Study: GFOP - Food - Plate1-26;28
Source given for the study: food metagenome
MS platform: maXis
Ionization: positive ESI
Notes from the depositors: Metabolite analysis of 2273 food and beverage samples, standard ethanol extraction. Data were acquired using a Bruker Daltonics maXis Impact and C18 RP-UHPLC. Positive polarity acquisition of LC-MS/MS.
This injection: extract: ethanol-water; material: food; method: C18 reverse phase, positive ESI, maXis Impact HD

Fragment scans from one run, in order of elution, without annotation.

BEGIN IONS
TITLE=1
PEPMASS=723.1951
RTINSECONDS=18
104.0712 5
381.0796 100
382.0833 15
383.0811 9
622.0314 12
END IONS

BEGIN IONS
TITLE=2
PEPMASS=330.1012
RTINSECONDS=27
147.0421 3
151.0222 9
162.0141 5
163.0216 4
167.0716 7
176.0465 3
179.0161 11
190.0083 7
191.0147 6
191.0727 3
193.0370 3
194.0905 3
208.0178 10
223.0430 100
224.0462 18
225.0364 5
END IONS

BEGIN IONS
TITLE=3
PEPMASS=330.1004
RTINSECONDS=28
149.0590 5
151.0196 6
161.0586 3
162.0145 8
163.0217 5
167.0702 6
179.0165 12
190.0081 3
191.0143 6
191.0695 11
193.0815 5
208.0177 6
223.0430 100
224.0441 8
225.0495 6
280.0636 3
END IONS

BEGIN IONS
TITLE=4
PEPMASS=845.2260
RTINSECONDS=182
127.0364 5
162.0558 38
163.0591 6
164.0343 6
188.0342 100
189.0354 11
206.0444 38
207.0480 7
224.0562 9
296.0539 5
314.0638 11
332.0761 30
333.0766 10
350.0874 30
351.0918 9
368.0943 7
501.0946 7
537.1150 5
END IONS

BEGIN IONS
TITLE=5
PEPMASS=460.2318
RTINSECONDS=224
104.1069 17
184.0739 100
185.0765 3
222.0873 7
256.0937 19
282.1053 7
299.1128 11
312.1211 14
313.1263 4
326.1332 4
354.1677 4
383.2099 4
394.2024 3
426.2266 25
427.2275 4
END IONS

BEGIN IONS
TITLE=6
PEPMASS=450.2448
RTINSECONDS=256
89.0599 5
133.0888 4
177.1110 5
184.0727 23
359.2438 5
447.2368 6
447.7135 4
447.7454 6
448.2312 4
450.2437 100
END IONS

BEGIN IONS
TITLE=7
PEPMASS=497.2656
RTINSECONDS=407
120.9639 6
184.0750 12
195.0018 7
337.2107 7
337.2770 19
338.2812 4
439.2218 9
440.2228 5
457.2328 100
458.2379 13
473.2001 19
474.2009 5
END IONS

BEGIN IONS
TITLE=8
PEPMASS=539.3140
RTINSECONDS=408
104.1073 31
146.9820 17
184.0736 3
337.2742 14
473.1979 4
483.2484 100
484.2521 17
502.3311 6
539.3140 4
END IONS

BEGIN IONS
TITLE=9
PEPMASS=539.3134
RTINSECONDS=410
86.0970 4
104.1071 29
146.9817 12
184.0741 3
337.2742 13
439.2204 3
473.1974 4
483.2486 100
484.2529 16
502.3297 6
539.3144 4
END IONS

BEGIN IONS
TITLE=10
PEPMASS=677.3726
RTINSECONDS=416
184.0737 9
185.0727 2
313.2734 4
498.2551 5
515.3192 12
677.3704 100
END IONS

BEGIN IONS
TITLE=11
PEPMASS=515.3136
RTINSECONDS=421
86.0963 3
104.1075 31
146.9814 15
184.0733 3
313.2744 19
459.2484 100
460.2519 13
478.3295 5
END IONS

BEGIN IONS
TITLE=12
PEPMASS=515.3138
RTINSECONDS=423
86.0973 4
104.1070 30
146.9820 17
184.0748 6
313.2735 17
459.2489 100
460.2527 16
END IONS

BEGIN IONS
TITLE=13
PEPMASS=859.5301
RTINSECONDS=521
123.1166 4
184.0725 41
185.0774 3
263.2390 6
283.0192 49
284.0243 4
286.9908 4
337.2739 9
573.4891 5
574.4951 3
599.5038 100
600.5070 43
601.5121 10
855.5102 6
856.5146 15
857.5230 5
END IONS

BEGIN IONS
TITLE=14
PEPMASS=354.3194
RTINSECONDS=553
86.0961 5
93.0695 3
125.0001 20
184.0734 100
185.0786 8
256.2627 4
264.2692 50
265.2698 14
END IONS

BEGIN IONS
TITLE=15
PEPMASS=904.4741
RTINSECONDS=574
177.1146 4
184.0717 9
285.0048 4
289.9881 3
305.9802 100
306.9835 12
307.2685 4
307.9834 4
463.3199 3
599.5087 5
600.5023 4
603.5332 8
604.5240 4
902.4766 7
902.5952 3
904.4756 46
END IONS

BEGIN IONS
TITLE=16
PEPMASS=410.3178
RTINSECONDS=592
81.0704 5
95.0845 4
109.1014 7
135.0812 5
135.1138 6
141.0560 4
150.0694 15
151.0751 100
152.0789 14
161.1325 5
165.0898 6
177.0912 4
189.0915 23
190.0967 6
191.1066 29
203.1080 10
205.1224 11
218.1292 6
END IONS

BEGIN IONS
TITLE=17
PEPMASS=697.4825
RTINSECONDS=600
95.0824 7
109.1052 6
117.0902 5
123.1193 6
161.1315 5
163.1516 5
175.1284 6
184.0738 40
245.2239 8
263.2373 13
264.2409 6
337.2715 16
597.4902 17
599.5029 100
600.5101 42
601.5146 11
694.9777 5
695.4733 6
END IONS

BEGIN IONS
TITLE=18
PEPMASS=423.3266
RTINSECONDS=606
81.0710 16
95.0866 10
107.0871 6
109.0986 6
121.1014 5
137.0952 6
137.1342 5
147.1162 6
149.0957 5
149.1285 4
161.1301 4
164.0832 16
165.0915 100
166.0945 13
203.1068 11
205.1217 13
206.1317 4
231.1400 5
END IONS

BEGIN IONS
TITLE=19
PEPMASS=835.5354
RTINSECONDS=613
184.0737 42
185.0778 4
239.2382 4
263.2380 4
313.2745 3
575.5038 100
576.5078 46
577.5128 9
832.5861 4
END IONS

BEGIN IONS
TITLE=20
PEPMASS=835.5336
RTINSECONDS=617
184.0734 42
185.0786 3
239.2367 5
263.2368 5
313.2730 4
575.5043 100
576.5085 40
577.5139 6
832.5858 4
833.5957 4
END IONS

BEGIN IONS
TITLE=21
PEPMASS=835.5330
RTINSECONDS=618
184.0730 41
239.2372 3
263.2384 4
313.2719 4
337.2750 4
575.5031 100
576.5078 43
577.5082 10
832.5814 4
833.5884 4
END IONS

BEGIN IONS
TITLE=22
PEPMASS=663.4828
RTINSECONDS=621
145.0271 12
177.0545 100
178.0578 11
END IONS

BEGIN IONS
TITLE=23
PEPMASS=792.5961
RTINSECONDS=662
108.0857 1
115.0782 1
117.0917 1
175.1312 2
177.1166 1
184.0744 8
186.1253 1
195.0010 1
233.1746 1
307.2670 1
467.3105 1
554.8708 1
789.4960 1
790.0333 1
790.2849 3
790.5422 3
790.7860 1
792.5961 100
END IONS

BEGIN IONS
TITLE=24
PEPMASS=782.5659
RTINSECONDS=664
117.0894 4
184.0731 100
185.0777 7
779.0303 3
779.5327 4
782.5660 12
END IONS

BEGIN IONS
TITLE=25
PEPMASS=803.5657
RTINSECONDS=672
184.0737 50
307.2643 4
338.2841 5
480.3133 3
521.3118 13
522.3155 4
523.3232 10
621.4827 5
637.4811 7
699.4702 3
800.3078 4
801.0371 8
801.2967 24
801.5490 20
801.6330 3
801.7916 15
802.0463 8
803.5636 100
END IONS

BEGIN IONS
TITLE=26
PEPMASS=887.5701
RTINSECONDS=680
307.2635 4
531.2394 8
549.2531 5
559.2366 6
560.2344 3
591.2606 100
592.2626 43
593.2683 7
608.2645 17
609.2708 52
610.2737 24
611.2787 3
869.5582 14
870.5605 10
887.5690 44
END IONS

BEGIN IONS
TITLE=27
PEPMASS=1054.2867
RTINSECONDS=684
144.0744 5
175.1464 6
177.1128 6
179.1442 5
245.2299 10
263.2338 25
264.2426 5
283.1762 6
307.2648 72
308.2666 17
482.8164 6
583.4733 7
657.3649 13
658.3634 8
701.3932 10
914.6640 5
963.6313 14
1054.2892 100
END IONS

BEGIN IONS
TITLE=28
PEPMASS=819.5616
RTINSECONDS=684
184.0759 11
263.2366 5
280.2626 12
298.2694 5
307.2651 8
537.3029 9
538.3098 5
618.5876 6
636.5943 18
637.6002 15
654.6074 16
655.6132 12
753.5533 5
815.8085 8
816.0469 10
817.5726 8
817.9077 5
819.5605 100
END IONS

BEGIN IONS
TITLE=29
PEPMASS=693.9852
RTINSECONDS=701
186.1267 68
351.2262 43
371.2474 48
409.7709 45
438.2875 86
447.2858 63
467.3068 53
467.8128 43
474.3192 60
496.3366 64
496.8325 45
505.3366 57
525.3513 91
583.3958 71
583.9017 100
612.4125 68
612.9182 52
641.4380 49
END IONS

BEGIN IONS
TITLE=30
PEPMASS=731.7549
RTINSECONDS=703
157.1207 5
184.0728 100
185.0790 4
361.2028 5
380.2451 4
424.2730 4
431.2830 3
504.0096 3
532.3605 4
555.3616 3
583.3856 5
612.4310 4
656.4343 4
728.4946 5
729.5719 8
729.7372 6
730.0030 3
731.7522 39
END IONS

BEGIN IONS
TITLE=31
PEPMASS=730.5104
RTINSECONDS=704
175.1331 4
184.0737 100
185.0787 3
333.2010 3
361.2002 6
395.2491 4
438.2850 3
467.3091 3
489.3184 3
525.3473 3
569.3875 4
598.3958 4
641.4370 5
670.4591 3
685.4394 4
686.4374 12
687.4431 6
709.4755 4
END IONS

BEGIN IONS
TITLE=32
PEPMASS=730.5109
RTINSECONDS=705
184.0739 73
185.0746 5
612.9141 3
685.4398 14
686.4399 100
687.4403 31
688.4474 5
727.4650 3
END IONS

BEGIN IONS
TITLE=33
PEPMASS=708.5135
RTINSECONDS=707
147.1169 4
184.0736 11
439.1987 6
440.2013 4
479.3224 6
495.2658 68
496.2732 17
551.3285 97
552.3347 25
553.3367 9
607.3027 4
607.3923 100
608.3966 48
609.3970 12
663.3735 4
663.4551 90
664.4607 40
665.4612 11
END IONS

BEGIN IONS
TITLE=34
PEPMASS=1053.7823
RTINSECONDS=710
135.1150 6
245.2296 10
263.2389 35
281.2503 7
307.2636 65
308.2673 14
585.4769 6
633.9310 5
657.3735 17
658.3602 7
701.3868 8
702.4066 8
773.5375 9
963.6196 12
1049.7739 8
1052.0629 6
1053.7882 100
END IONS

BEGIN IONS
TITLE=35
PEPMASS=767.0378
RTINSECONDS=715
108.0849 53
115.9635 49
117.0924 92
133.0847 43
157.1219 99
175.1330 65
184.0764 100
397.2550 47
409.2654 62
439.2885 60
449.2819 41
467.3108 44
474.3166 39
525.3582 63
555.3628 48
583.3890 50
584.3903 45
699.4743 40
END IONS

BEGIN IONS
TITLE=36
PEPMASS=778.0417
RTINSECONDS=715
115.0750 15
117.0901 17
184.0735 100
233.1750 18
365.2261 18
409.2711 20
447.3012 15
454.9680 19
470.3046 17
496.3159 14
519.3299 21
548.3567 16
554.3704 17
583.3967 14
670.9594 25
721.4819 19
722.4779 30
775.0189 16
END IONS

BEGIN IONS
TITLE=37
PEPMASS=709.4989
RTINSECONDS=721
117.0908 5
184.0734 5
409.2641 6
410.2684 4
447.3008 4
554.3699 5
583.3904 4
607.3995 5
641.5135 100
641.9353 4
642.5123 56
643.5311 8
706.1522 4
707.9730 5
END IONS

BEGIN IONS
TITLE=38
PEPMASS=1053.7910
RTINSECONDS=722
133.0883 9
165.1646 8
166.0887 6
175.1530 7
245.2250 12
263.2354 26
281.2454 9
307.2631 87
308.2684 19
657.3629 16
658.3737 13
701.3994 12
963.6240 11
1053.7834 100
END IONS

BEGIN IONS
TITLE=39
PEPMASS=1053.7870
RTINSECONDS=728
133.0858 9
245.2260 23
246.2343 6
263.2387 29
307.2648 67
308.2650 18
482.3109 12
657.3671 13
701.3896 12
963.6265 13
1001.1459 6
1050.1044 7
1053.7900 100
END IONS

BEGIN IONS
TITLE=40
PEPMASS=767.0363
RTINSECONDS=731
175.1318 89
184.0719 100
409.2688 67
409.7622 59
410.2632 78
455.2926 71
468.2971 97
468.7960 84
496.3344 66
496.8456 62
497.3259 71
513.3268 59
513.6795 69
584.3854 70
612.4052 64
642.4215 68
671.9619 70
737.5107 66
END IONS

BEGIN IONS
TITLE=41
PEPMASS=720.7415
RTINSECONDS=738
115.9645 7
117.0907 8
186.1223 6
380.2447 6
391.9171 8
402.2590 8
460.3020 6
460.7962 6
583.3904 9
601.5182 8
612.3979 6
621.4861 6
634.4265 7
641.4228 7
663.9620 7
717.4512 9
718.4841 6
720.7405 100
END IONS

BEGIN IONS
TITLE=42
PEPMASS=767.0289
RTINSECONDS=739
117.0887 46
186.1232 53
195.0051 38
447.2929 41
455.2933 54
467.3028 45
468.2959 61
505.3273 37
525.3464 54
554.3656 51
583.3928 38
612.4051 38
641.9296 44
671.4634 41
730.0101 46
763.5194 47
764.5158 100
767.0183 53
END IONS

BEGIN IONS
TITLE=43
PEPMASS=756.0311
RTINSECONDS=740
146.9830 5
184.0732 100
185.0754 5
571.4708 3
695.4553 4
END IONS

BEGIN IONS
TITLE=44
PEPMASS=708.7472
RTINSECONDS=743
99.0820 36
117.0912 100
157.1062 65
176.1385 34
184.0730 73
233.1740 43
371.2399 35
377.2409 38
389.2508 49
409.2762 71
437.2796 36
467.3119 60
496.8190 41
525.3543 78
554.3801 82
554.8776 48
583.3952 40
612.9133 52
END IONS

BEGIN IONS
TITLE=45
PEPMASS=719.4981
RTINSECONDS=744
306.2750 58
373.2395 70
380.2477 58
409.2659 61
439.2179 54
450.2979 54
489.3171 82
496.3343 60
525.3387 66
554.3768 85
576.3860 61
576.8962 55
599.5052 81
601.5263 96
621.4780 73
623.5043 57
670.4508 60
717.4414 100
END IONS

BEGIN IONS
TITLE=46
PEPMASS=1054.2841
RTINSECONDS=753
177.1140 9
245.2231 7
263.2374 14
264.2377 7
307.2620 52
308.2678 13
583.4611 5
657.3697 13
701.3955 6
774.0532 6
913.6544 10
1054.2869 100
END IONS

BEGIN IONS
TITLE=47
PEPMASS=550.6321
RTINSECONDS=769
550.6308 100
END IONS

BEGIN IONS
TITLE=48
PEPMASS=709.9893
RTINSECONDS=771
351.2220 7
380.2450 8
389.2532 8
409.2638 10
438.2888 11
438.7954 8
467.3104 9
496.3252 13
505.3360 9
525.3503 16
525.8525 9
583.3915 10
584.3994 13
612.4147 19
641.4303 12
643.5357 9
699.4756 14
709.9855 100
END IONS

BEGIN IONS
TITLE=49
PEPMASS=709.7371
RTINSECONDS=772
175.1313 6
380.2470 6
409.2676 12
435.2847 7
438.2866 11
438.7910 8
496.3249 9
525.3496 10
525.8503 6
554.3829 11
554.8862 7
563.3743 6
583.3897 11
612.4141 9
621.4200 7
643.5350 6
679.4648 6
709.7353 100
END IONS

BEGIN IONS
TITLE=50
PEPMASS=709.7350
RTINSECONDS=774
184.0719 8
186.1270 6
380.2467 8
389.2505 5
409.2686 6
409.7752 7
438.2951 9
467.3105 11
496.3288 8
525.3606 11
554.3745 9
583.3931 6
583.8894 9
612.4149 9
641.4396 8
670.4464 7
679.4596 5
709.7374 100
END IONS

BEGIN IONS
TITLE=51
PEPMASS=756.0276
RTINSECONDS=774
184.0739 100
185.0775 4
END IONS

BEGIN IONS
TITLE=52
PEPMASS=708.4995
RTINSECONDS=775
117.0924 100
184.0753 97
186.1248 46
371.2418 50
380.2464 56
389.2450 47
409.7697 54
438.2844 87
467.3114 91
468.3065 46
496.3370 56
496.8403 58
525.3494 94
554.3752 97
583.3890 49
612.9214 61
641.4542 59
670.4501 93
END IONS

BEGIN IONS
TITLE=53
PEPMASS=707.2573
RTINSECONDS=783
117.0912 64
184.0731 75
389.2525 48
409.2645 71
409.7715 50
438.2924 51
447.2959 80
467.3109 83
474.3176 55
496.8313 69
525.3535 78
525.8505 48
554.3707 100
554.8768 64
583.3878 81
583.8978 54
641.4357 67
641.9311 64
END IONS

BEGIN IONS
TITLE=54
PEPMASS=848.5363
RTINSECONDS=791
146.9825 12
184.0744 23
239.2359 8
263.2366 9
275.9702 9
277.9662 9
293.9799 8
478.3335 19
502.3309 36
503.3362 9
575.5054 100
576.5068 38
597.4846 15
619.5266 9
721.4788 15
722.4727 9
780.5547 34
781.5580 19
END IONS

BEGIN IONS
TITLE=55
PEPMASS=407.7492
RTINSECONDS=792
86.0973 44
124.9996 63
131.0004 17
157.0149 17
163.0147 83
167.0386 18
169.0154 24
174.9893 47
181.0299 24
184.0740 100
184.9858 17
185.0101 30
189.0047 64
190.0067 17
199.0019 19
225.0425 19
335.1658 39
337.1680 18
END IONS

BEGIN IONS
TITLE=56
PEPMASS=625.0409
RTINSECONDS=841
477.9910 4
540.0078 11
558.0183 4
622.0308 100
623.0338 17
END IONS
